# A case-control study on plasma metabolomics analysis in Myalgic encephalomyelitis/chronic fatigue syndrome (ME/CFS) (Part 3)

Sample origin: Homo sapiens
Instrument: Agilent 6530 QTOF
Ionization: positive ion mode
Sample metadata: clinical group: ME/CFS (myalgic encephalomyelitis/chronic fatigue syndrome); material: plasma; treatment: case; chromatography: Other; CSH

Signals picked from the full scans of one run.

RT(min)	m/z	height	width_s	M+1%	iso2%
10.91	369.351	1.4e6	6	27	5
10.91	668.637	4.3e5	7	51	14
10.91	972.898	1.3e5	7	66	27
10.91	1324.194	7.1e4	7	102	52
10.91	907.780	5.9e4	7	61	20
10.91	673.592	5.1e4	7	46	14
10.91	1019.956	4.1e4	6	84	35
10.91	929.834	4.1e4	8	52	19
10.91	986.912	3.5e4	9	-	-
10.91	642.620	1.4e4	7	49	-
10.91	958.882	1.2e4	10	-	-
10.91	944.862	1.0e4	9	70	-
10.92	1298.177	7.4e4	7	99	51
10.92	988.920	1.0e4	9	-	-
10.92	1272.160	2.3e4	6	87	49
10.96	987.916	2.3e4	9	-	-
10.96	738.713	1.4e4	9	51	-
10.97	752.728	1.3e4	6	50	17
11.00	122.058	1.1e4	6	-	-
11.02	912.880	1.1e4	6	-	-
11.03	864.800	1.4e4	10	74	-
11.05	869.832	2.5e5	6	64	22
11.05	874.787	2.8e4	6	56	-
11.05	911.875	1.7e4	6	-	-
11.05	868.824	1.4e4	6	-	-
11.06	939.909	1.3e5	6	66	23
11.06	953.925	7.8e4	6	67	26
11.06	890.813	2.7e4	8	65	33
11.06	896.841	2.2e4	6	64	-
11.06	925.893	1.8e4	6	65	28
11.17	852.799	2.1e4	11	60	19
11.18	240.227	1.4e4	45	-	-
11.19	228.208	1.3e4	42	-	-
11.20	212.196	3.5e4	45	-	-
11.22	922.878	1.2e4	11	61	31
11.22	960.893	1.1e4	7	60	-
11.23	878.816	8.9e4	6	63	22
11.23	227.205	8.1e4	45	-	-
11.23	948.894	4.9e4	6	64	25
11.23	909.792	1.3e4	6	57	23
11.24	904.832	1.1e5	6	70	28
11.24	974.909	4.8e4	6	-	-
11.24	988.925	3.2e4	6	72	-
11.24	931.846	1.7e4	7	-	-
11.25	962.909	3.1e4	6	67	23
11.25	930.848	1.2e4	8	-	-
11.26	122.057	1.2e4	15	-	-
11.27	975.913	3.7e4	7	44	12
11.27	932.852	1.0e4	7	-	-
11.37	722.680	6.7e4	6	51	15
11.37	367.334	5.2e4	6	29	-
11.37	369.350	3.1e4	7	32	-
11.37	792.758	2.0e4	7	63	-
11.37	807.777	1.5e4	7	37	12
11.40	806.773	2.3e4	7	-	-
11.46	425.196	3.5e4	42	-	-
11.46	214.193	1.3e4	43	-	-
11.47	122.057	1.1e4	4	-	-
11.50	213.190	8.5e4	45	-	-
11.50	241.221	2.9e4	45	-	-
11.50	439.212	2.5e4	42	-	-
11.51	880.831	1.1e4	10	67	26
11.54	225.208	2.4e5	45	-	-
11.55	211.193	2.4e5	45	-	-
11.56	253.239	1.7e4	46	-	-
11.56	122.062	9.7e3	5	-	-
11.59	239.224	8.4e4	45	-	-
11.59	906.847	1.0e4	7	-	-
11.61	226.211	3.5e4	44	-	-
11.67	301.141	1.9e4	71	22	-
11.72	1436.311	2.8e5	6	104	61
11.72	279.158	2.1e5	8	20	3
11.72	729.652	1.7e5	6	52	15
11.72	727.706	1.0e5	6	13	-
11.72	149.023	6.4e4	8	12	-
11.72	707.669	3.6e4	6	-	-
11.72	751.706	2.8e4	10	-	-
11.72	787.611	2.1e4	6	54	42
11.72	206.089	1.3e4	8	-	-
11.72	745.624	1.2e4	7	59	-
11.72	767.745	9.7e3	12	43	-
11.73	1076.012	2.4e5	6	86	38
11.73	780.757	1.7e4	13	-	-
11.75	369.350	3.3e6	6	32	5
11.75	724.695	2.9e6	6	57	16
11.75	391.283	1.4e5	7	28	5
11.75	205.085	8.3e4	8	-	-
11.75	752.714	1.9e4	10	-	-
11.75	708.673	1.9e4	6	-	-
11.80	808.789	5.0e4	14	60	21
11.80	794.773	4.0e4	13	64	-
11.80	766.741	1.8e4	13	-	-
11.80	439.212	1.4e4	16	-	-
11.80	781.760	1.2e4	13	-	-
11.81	908.861	1.1e4	6	71	-
11.86	425.196	1.4e4	18	20	-
12.09	122.056	1.2e4	31	-	-
12.12	493.407	1.3e4	53	-	-
12.16	764.575	9.9e3	105	-	-
12.28	267.255	1.0e4	51	-	-
12.29	478.388	1.5e5	60	33	-
12.30	366.263	1.1e5	53	27	-
12.30	492.403	3.5e4	54	-	-
12.31	369.351	2.8e5	3	30	5
12.31	1115.080	2.3e5	3	86	37
12.31	1027.976	1.7e5	3	74	30
12.31	1045.002	7.8e4	3	79	32
12.31	1129.095	7.0e4	3	86	36
12.31	659.633	5.5e4	3	50	14
12.31	1101.064	1.9e4	3	83	34
12.31	1072.013	1.8e4	3	81	37
12.31	1049.960	1.7e4	3	70	44
12.31	1087.047	1.4e4	3	66	40
12.39	121.120	2.0e4	39	-	-
12.43	253.239	2.4e4	51	-	-
12.49	228.104	1.3e4	28	-	-
12.54	122.055	1.1e4	16	-	-
12.55	380.278	2.1e4	53	-	-
12.58	241.221	3.6e4	51	-	-
12.58	480.394	1.1e4	60	-	-
12.61	240.227	1.7e4	52	-	-
12.61	228.208	1.6e4	51	-	-
12.62	225.208	3.1e5	52	15	37
12.62	563.943	1.3e5	53	43	15
12.62	561.948	2.4e4	52	36	-
12.62	522.880	2.1e4	48	29	11
12.62	125.106	1.5e4	339	-	-
12.62	197.176	1.3e4	21	-	-
12.62	146.154	1.2e4	22	-	-
12.62	547.926	1.1e4	51	41	-
12.63	130.159	4.8e5	58	11	-
12.63	549.927	3.3e4	52	40	16
12.63	211.193	3.8e5	51	15	35
12.63	239.224	1.0e5	52	-	-
12.64	132.138	1.7e5	54	10	-
12.64	129.102	5.9e4	5	10	-
12.64	550.627	2.7e4	4	39	10
12.64	368.423	1.4e4	3	28	-
12.64	332.329	9.7e3	3	-	-
12.65	139.123	1.4e4	29	-	-
12.67	160.180	4.6e4	2	-	-
12.67	301.141	1.8e4	4	28	-
12.67	300.146	1.2e4	4	-	-
12.67	242.119	1.2e4	2	-	-
12.69	425.196	6.8e4	10	16	-
12.70	439.212	5.2e4	11	18	-
12.70	338.092	1.1e4	23	-	-
12.72	453.227	1.3e4	15	20	-
12.89	122.065	1.2e4	4	-	-
12.95	122.061	1.2e4	2	-	-
12.99	122.066	1.1e4	2	-	-
12.99	250.987	1.1e4	36	-	-
13.12	122.064	1.4e4	14	-	-
13.28	122.063	1.3e4	5	-	-
13.37	122.066	1.4e4	4	-	-
13.51	129.102	3.6e4	4	12	-
13.53	550.627	1.4e4	3	50	-
13.70	122.066	1.5e4	21	-	-
13.78	122.064	1.5e4	5	-	-
13.83	122.068	1.3e4	3	-	-
